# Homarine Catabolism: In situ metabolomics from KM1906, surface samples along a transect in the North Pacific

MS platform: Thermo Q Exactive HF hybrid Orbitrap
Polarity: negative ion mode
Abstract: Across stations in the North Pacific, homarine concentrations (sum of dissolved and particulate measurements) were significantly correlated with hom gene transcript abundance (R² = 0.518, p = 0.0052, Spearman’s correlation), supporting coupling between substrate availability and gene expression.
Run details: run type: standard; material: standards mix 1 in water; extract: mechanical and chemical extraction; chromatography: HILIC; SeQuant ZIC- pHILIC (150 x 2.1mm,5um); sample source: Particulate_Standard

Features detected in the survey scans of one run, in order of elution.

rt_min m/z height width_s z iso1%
16.16 137.035 6.4e4 5 - -
16.16 113.035 4.4e4 5 - -
16.18 191.019 6.2e4 7 - -
16.18 151.039 5.1e4 16 - -
16.19 111.019 7.0e4 13 - -
16.19 146.024 4.6e4 5 - -
16.21 163.062 2.1e5 14 - -
16.21 107.043 1.4e5 12 - -
16.21 107.024 1.4e5 7 - -
16.21 110.035 1.3e5 11 - -
16.21 95.024 1.2e5 10 - -
16.21 93.008 1.1e5 14 - -
16.21 325.185 5.9e4 10 - -
16.21 258.945 4.5e4 7 - -
16.21 129.018 3.8e4 11 - -
16.22 68.013 3.0e5 10 - -
16.22 82.029 2.5e5 10 - -
16.22 175.062 1.3e5 13 - -
16.22 177.078 1.1e5 11 - -
16.22 209.009 5.6e4 5 - -
16.22 337.906 5.2e4 10 - -
16.22 128.034 4.3e4 8 - -
16.24 78.958 4.5e4 5 - -
16.25 112.998 7.0e4 37 - -
16.27 61.018 2.5e5 13 - -
16.27 212.241 1.4e5 34 - -
16.27 143.071 4.2e4 6 - -
16.27 196.910 4.0e4 9 - -
16.28 123.901 6.3e4 29 - -
16.28 230.967 4.8e4 7 - -
16.30 192.951 8.1e4 41 - -
16.30 222.930 6.9e4 45 - -
16.33 94.931 6.5e4 17 - -
16.34 146.024 7.0e4 42 - -
16.34 155.909 4.7e4 9 - -
16.34 134.984 4.4e4 5 - -
16.34 173.009 4.4e4 11 - -
16.36 212.235 2.4e5 11 - -
16.36 95.028 5.3e4 6 - -
16.36 227.202 5.1e4 20 - -
16.37 131.035 1.9e5 4 - -
16.37 124.051 1.0e5 6 - -
16.37 138.066 9.1e4 4 - -
16.37 125.035 7.6e4 6 - -
16.37 90.009 6.8e4 9 - -
16.37 186.078 6.7e4 7 - -
16.37 214.934 6.6e4 38 - -
16.37 164.939 6.1e4 6 - -
16.37 257.947 4.9e4 13 - -
16.39 151.039 4.3e4 6 - -
16.40 94.992 4.6e4 5 - -
16.42 212.134 8.7e4 8 - -
16.42 237.124 6.0e4 16 - -
16.42 123.939 4.7e4 11 - -
16.42 215.082 4.6e4 9 - -
16.42 61.008 3.4e4 5 - -
16.43 141.966 8.0e4 43 - -
16.43 142.962 6.3e4 21 - -
16.45 93.017 4.5e4 10 - -
16.46 188.954 6.6e4 29 - -
16.48 145.051 2.2e5 5 - -
16.48 92.024 2.0e5 5 - -
16.48 65.013 1.9e5 4 - -
16.48 122.035 1.5e5 5 - -
16.48 86.024 1.3e5 20 - -
16.48 147.067 9.9e4 4 - -
16.48 65.997 9.0e4 4 - -
16.48 175.062 8.1e4 4 - -
16.48 99.019 6.0e4 9 - -
16.49 157.051 1.7e5 4 - -
16.49 105.045 1.6e5 5 - -
16.49 80.011 6.9e4 25 - -
16.49 146.072 6.0e4 5 - -
16.49 200.986 4.2e4 10 - -
16.51 157.000 4.9e4 9 - -
16.52 238.949 5.2e4 10 - -
16.54 337.906 6.0e4 9 - -
16.55 283.630 5.6e4 14 - -
16.55 134.985 4.5e4 16 - -
16.57 116.949 7.9e4 28 - -
16.57 152.035 4.5e4 6 - -
16.57 61.027 4.2e4 10 - -
16.59 227.001 1.0e5 74 - -
16.59 94.992 4.6e4 5 - -
16.60 135.970 4.7e4 9 - -
16.62 112.936 7.4e4 21 - -
16.63 151.039 5.8e4 17 - -
16.65 145.051 2.7e5 6 - -
16.65 121.051 2.6e5 6 - -
16.65 163.062 2.4e5 5 - -
16.65 120.056 2.4e5 10 - -
16.65 92.024 2.0e5 6 - -
16.65 130.040 1.9e5 12 - -
16.65 118.040 1.9e5 5 - -
16.65 150.066 1.9e5 6 - -
16.65 131.035 1.8e5 4 - -
16.65 105.045 1.8e5 5 - -
16.65 171.067 1.8e5 5 - -
16.65 134.035 1.6e5 8 - -
16.65 82.029 1.6e5 7 - -
